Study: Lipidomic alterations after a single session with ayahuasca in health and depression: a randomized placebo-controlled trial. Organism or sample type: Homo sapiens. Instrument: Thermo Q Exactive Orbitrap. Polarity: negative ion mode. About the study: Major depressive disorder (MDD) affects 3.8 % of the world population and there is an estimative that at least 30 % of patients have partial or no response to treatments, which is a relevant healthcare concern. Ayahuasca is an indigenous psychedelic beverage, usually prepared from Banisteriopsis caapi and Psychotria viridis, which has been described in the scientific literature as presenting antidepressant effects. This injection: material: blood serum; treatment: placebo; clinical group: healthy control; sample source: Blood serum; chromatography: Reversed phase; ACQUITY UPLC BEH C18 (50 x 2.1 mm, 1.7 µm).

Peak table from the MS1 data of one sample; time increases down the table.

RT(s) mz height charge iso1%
108 117.0193 7.6e4 - -
109 148.9700 2.9e5 - -
109 433.2354 2.4e5 1 25
109 469.8852 1.6e5 - -
109 295.9202 1.6e5 - -
109 442.8664 1.0e5 - -
109 817.2004 1.0e5 - -
110 293.8910 3.5e5 - -
110 346.8784 2.3e5 - -
110 289.9085 9.5e4 - -
110 470.2791 8.1e4 - -
110 435.8608 1.1e5 - -
110 172.9500 8.8e4 - -
111 142.9097 8.1e4 - -
112 121.9440 4.8e5 - -
112 197.9632 2.6e5 - -
112 230.0280 1.4e5 - -
113 295.1188 3.2e5 - -
113 144.0276 2.6e5 - -
113 382.9151 8.1e4 - -
113 301.2173 1.4e5 - -
113 355.1400 9.9e4 - -
113 183.0046 8.7e4 - -
113 122.0248 7.5e4 - -
114 364.9783 2.1e5 - -
114 256.9579 2.0e5 - -
114 660.8413 1.4e5 - -
114 283.0285 1.4e5 - -
114 446.9540 1.3e5 - -
114 155.0323 1.3e5 - -
114 398.9275 1.2e5 - -
114 399.0399 1.2e5 - -
114 446.9818 8.8e4 - -
114 256.9648 8.4e4 - -
114 331.1759 7.8e4 - -
115 485.0029 4.9e5 - -
115 619.0195 4.9e5 - -
115 282.9480 4.3e5 - -
115 509.0213 3.7e5 - -
115 686.9581 3.3e5 - -
115 582.9728 3.2e5 - -
115 574.9937 3.0e5 - -
115 410.9870 2.9e5 - -
115 649.0086 2.7e5 - -
115 701.0228 2.6e5 - -
115 364.9513 2.6e5 - -
115 656.9964 2.4e5 - -
115 492.9905 2.4e5 - -
115 526.9879 2.2e5 - -
115 664.9219 2.2e5 - -
115 390.0005 2.0e5 - -
115 522.8977 2.0e5 - -
115 197.0794 1.8e5 - -
115 608.9903 1.5e5 - -
115 337.2360 1.4e5 - -
115 276.9917 1.4e5 - -
115 768.9612 1.4e5 - -
115 456.9230 1.3e5 - -
115 426.9331 1.3e5 - -
115 360.9426 1.2e5 - -
115 578.8927 1.2e5 - -
115 194.9886 1.2e5 - -
115 431.2287 1.1e5 - -
115 459.2601 1.1e5 - -
115 333.1553 1.1e5 - -
115 413.0032 1.1e5 - -
115 638.8590 1.1e5 - -
115 271.1187 1.1e5 - -
115 257.1395 1.1e5 - -
115 277.9426 9.7e4 - -
115 578.8384 9.6e4 - -
115 518.8718 9.0e4 - -
115 472.0036 7.9e4 - -
116 181.0093 5.1e5 - -
116 582.9190 4.8e5 1 26
116 444.9845 4.4e5 - -
116 280.9787 4.2e5 - -
116 545.0154 4.0e5 - -
116 567.0060 4.0e5 - -
116 381.2105 2.7e5 - -
116 194.9397 2.5e5 - -
116 297.0079 1.9e5 - -
116 560.9365 1.8e5 - -
116 198.9754 1.7e5 - -
116 327.0003 1.6e5 - -
116 240.9453 1.5e5 - -
116 738.9980 1.4e5 - -
116 330.9998 1.4e5 - -
116 329.1602 1.3e5 - -
116 371.1698 1.2e5 - -
116 282.9756 1.2e5 - -
116 660.8964 1.1e5 - -
116 404.9515 1.0e5 - -
116 375.1660 1.0e5 - -
116 137.0608 8.8e4 - -
116 171.0662 7.6e4 - -
116 118.9695 3.3e5 - -
116 129.9759 3.3e5 - -
116 255.9601 2.5e5 - -
116 627.0185 2.2e5 - -
